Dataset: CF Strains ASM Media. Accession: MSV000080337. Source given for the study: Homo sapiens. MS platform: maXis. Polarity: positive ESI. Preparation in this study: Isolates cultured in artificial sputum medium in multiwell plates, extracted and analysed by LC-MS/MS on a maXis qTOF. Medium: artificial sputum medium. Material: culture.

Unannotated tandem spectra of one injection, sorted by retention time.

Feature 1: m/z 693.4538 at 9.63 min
693.4526, 999
691.5092, 318
690.4412, 80
655.1154, 65
506.3463, 81
505.3476, 163
455.2007, 83
437.2130, 91
410.2632, 65
295.1936, 67
209.1054, 75
175.0755, 73
123.1210, 65
95.0847, 69

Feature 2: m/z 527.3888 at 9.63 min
527.3885, 999
524.6168, 103
511.4107, 121
470.3422, 115
353.2224, 101
312.2992, 110
311.2989, 110
281.1269, 112
269.1030, 112
250.9031, 108
187.0760, 97
151.0754, 112
135.1142, 117
110.1070, 110

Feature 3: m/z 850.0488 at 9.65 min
850.0474, 87
847.5966, 78
847.5382, 86
846.6677, 66
846.5510, 95
809.0038, 153
807.9992, 999
764.3481, 68
394.8097, 66
305.9919, 108
286.1855, 67
281.9875, 65
203.1295, 69
184.0733, 120

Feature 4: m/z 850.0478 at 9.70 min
848.5464, 163
847.6390, 107
808.9943, 303
808.0052, 999
793.3942, 118
725.4732, 108
577.5562, 121
553.2951, 103
515.3923, 108
507.2654, 107
313.9594, 110
203.1663, 118
184.0703, 110
175.1359, 105

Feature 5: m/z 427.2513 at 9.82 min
265.0701, 260
247.0607, 237
229.0021, 497
214.9841, 542
213.0085, 510
210.9925, 336
198.9897, 458
197.0109, 405
196.9854, 312
194.9963, 999
182.9803, 240
180.9799, 959
179.0010, 932
164.9859, 745

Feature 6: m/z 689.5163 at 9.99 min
689.5129, 999
687.4324, 283
686.4437, 350
632.4521, 478
614.3941, 182
552.5126, 291
551.4993, 272
549.4912, 371
452.7695, 203
285.1507, 187
239.2448, 203
200.1207, 256
184.0703, 302
87.0455, 278

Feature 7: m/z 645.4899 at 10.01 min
645.4918, 999
643.6111, 94
643.5267, 86
643.4829, 99
642.4790, 112
504.3909, 99
264.2682, 214
262.2519, 167
252.2763, 109
244.1729, 91
235.1315, 97
166.0292, 94
157.1267, 107
83.0857, 84

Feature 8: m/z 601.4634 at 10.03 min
601.4645, 999
505.3736, 97
495.2673, 116
311.2568, 97
297.3047, 91
284.2653, 89
260.1783, 86
147.1143, 95
140.1018, 91
133.0816, 103
124.0869, 89
121.1025, 92
117.0915, 92
90.0589, 94

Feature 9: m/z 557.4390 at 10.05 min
557.4362, 999
555.4057, 71
554.3615, 60
495.3598, 56
466.2983, 58
377.6952, 59
359.2099, 56
284.8284, 53
280.2608, 65
263.1976, 64
178.9684, 55
149.1391, 61
133.0853, 60
87.0455, 80

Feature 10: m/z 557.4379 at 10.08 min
557.4363, 999
554.3766, 97
487.3622, 82
445.2464, 92
283.2537, 87
243.1425, 79
212.0966, 82
211.1770, 73
207.0979, 87
139.0718, 101
99.0780, 113
89.0599, 75
87.0491, 88
83.0457, 84

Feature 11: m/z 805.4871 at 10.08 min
675.3470, 307
619.2897, 221
564.2244, 246
563.2231, 212
528.3062, 392
527.3006, 675
472.2424, 307
471.2350, 607
416.1826, 206
415.1739, 999
184.0741, 429
175.1331, 212
131.0338, 166
117.0911, 171

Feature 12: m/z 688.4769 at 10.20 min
688.4750, 999
686.4581, 239
685.4384, 263
629.4520, 106
628.4465, 155
576.3474, 208
550.4871, 264
549.4929, 311
308.1478, 193
270.1495, 107
269.0977, 139
251.0885, 153
233.0805, 102
87.0457, 181

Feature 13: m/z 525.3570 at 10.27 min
525.3580, 395
523.5974, 500
523.4016, 156
522.5979, 298
522.4652, 135
464.3730, 142
379.2653, 147
313.1815, 417
298.3425, 135
286.1472, 151
285.1477, 999
284.1444, 149
263.1976, 230
172.1080, 153

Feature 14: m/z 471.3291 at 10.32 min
471.3273, 999
469.3837, 184
468.4214, 130
425.2752, 121
395.2757, 125
362.2296, 279
231.1077, 154
206.1180, 173
172.1159, 147
160.1160, 309
158.0939, 119
142.1183, 158
131.0712, 136
107.0839, 130

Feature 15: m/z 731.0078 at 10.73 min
729.5048, 187
728.4979, 261
685.5193, 184
615.4935, 283
593.5449, 184
592.5556, 184
591.5304, 269
451.2271, 222
206.1352, 187
203.1239, 230
184.0744, 999
157.1230, 285
153.1667, 209
127.1525, 200

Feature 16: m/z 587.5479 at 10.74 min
587.5457, 999
585.4727, 191
380.2418, 162
347.3259, 138
303.2396, 123
302.2159, 130
276.1300, 142
260.1591, 140
244.1699, 130
195.0078, 130
183.0631, 132
171.0043, 151
139.0568, 142
123.0859, 132

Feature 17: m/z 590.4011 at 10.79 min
588.5523, 424
588.4612, 156
588.3837, 163
587.5488, 999
576.5750, 331
551.3519, 168
542.3989, 149
327.1701, 172
310.3218, 170
301.1421, 144
264.2685, 503
252.2715, 175
203.1834, 147
176.1450, 179

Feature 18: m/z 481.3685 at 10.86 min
481.3710, 999
463.4356, 204
336.3555, 127
283.3175, 135
263.2881, 115
263.1946, 168
257.2623, 132
256.2653, 132
243.1861, 139
216.0932, 130
208.9818, 115
183.2029, 168
183.1303, 142
111.0833, 132

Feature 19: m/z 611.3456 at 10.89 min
609.4875, 67
609.3417, 131
554.3954, 105
553.3911, 379
323.2626, 68
314.1863, 78
313.1790, 999
312.1802, 67
283.2691, 97
263.2015, 88
247.2483, 74
151.0754, 72
118.0699, 75
115.0896, 128

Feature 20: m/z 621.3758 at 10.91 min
619.4299, 156
619.3687, 437
555.3976, 119
554.3905, 165
553.3897, 465
540.0051, 94
457.9788, 98
352.9498, 94
315.1764, 145
314.1828, 368
313.1786, 999
264.2711, 95
263.1913, 92
143.1083, 95

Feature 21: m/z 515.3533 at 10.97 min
515.3568, 999
513.4067, 284
512.5218, 346
498.4264, 198
473.4038, 215
473.0924, 185
382.4271, 198
349.1694, 222
283.2627, 181
274.8036, 219
261.1700, 222
258.2772, 215
182.0505, 222
116.0527, 192

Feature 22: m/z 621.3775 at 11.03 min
619.6003, 327
619.4391, 372
619.3658, 999
573.3500, 315
554.3869, 559
553.3892, 494
540.0067, 266
393.9709, 437
323.1806, 235
314.1825, 600
313.1824, 574
268.1128, 232
264.2634, 353
219.1518, 251

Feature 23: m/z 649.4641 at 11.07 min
649.4616, 822
647.4458, 483
537.3450, 232
536.3314, 128
535.3192, 144
286.1359, 162
282.2780, 210
265.2701, 206
264.2684, 999
262.2516, 141
250.2645, 114
213.0761, 166
211.0627, 149
195.0641, 119

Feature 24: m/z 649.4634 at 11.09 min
649.4635, 999
647.4384, 639
611.5759, 107
588.5401, 120
537.3357, 238
507.4360, 97
477.3187, 101
283.2762, 94
282.2805, 149
265.2680, 210
264.2666, 690
262.2515, 222
252.2726, 99
213.0759, 202

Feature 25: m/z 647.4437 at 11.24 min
647.4412, 999
645.5516, 151
645.4888, 142
592.3721, 163
591.3552, 121
535.3075, 274
475.2931, 119
283.2776, 137
282.2805, 176
265.2717, 288
264.2692, 900
262.2796, 156
177.0406, 118
121.1035, 140

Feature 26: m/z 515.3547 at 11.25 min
515.3533, 999
513.6071, 112
513.4290, 118
474.2781, 110
471.3077, 85
469.3227, 104
431.2734, 135
408.7872, 120
365.1344, 112
359.1877, 85
336.8078, 125
335.1354, 108
310.0938, 98
231.7793, 85

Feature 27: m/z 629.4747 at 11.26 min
629.4716, 999
627.5580, 127
373.2332, 423
318.2182, 125
317.2080, 401
313.2731, 130
285.2716, 147
285.0102, 140
277.2193, 130
261.2214, 120
260.1623, 174
243.2234, 169
190.1254, 125
122.1109, 164

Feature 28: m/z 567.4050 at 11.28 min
565.5132, 238
327.3355, 328
327.1987, 162
314.1783, 203
313.1802, 214
311.3108, 275
310.3123, 671
309.3244, 365
299.3059, 232
292.2945, 230
282.2791, 999
281.2857, 192
265.2671, 197
264.2667, 168

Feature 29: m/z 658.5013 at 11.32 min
658.4999, 999
656.4808, 702
655.4929, 215
549.3305, 153
547.3699, 125
546.3770, 276
545.3608, 209
544.3602, 287
432.2370, 213
416.3049, 124
324.2715, 124
265.2691, 130
225.0730, 197
125.1321, 149

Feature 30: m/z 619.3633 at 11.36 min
619.3650, 999
617.5483, 323
617.4598, 219
558.0076, 252
504.4577, 235
477.9873, 269
393.9687, 256
354.9467, 296
262.2539, 629
181.1611, 246
178.0973, 269
137.0574, 225
135.1211, 246
88.0499, 232
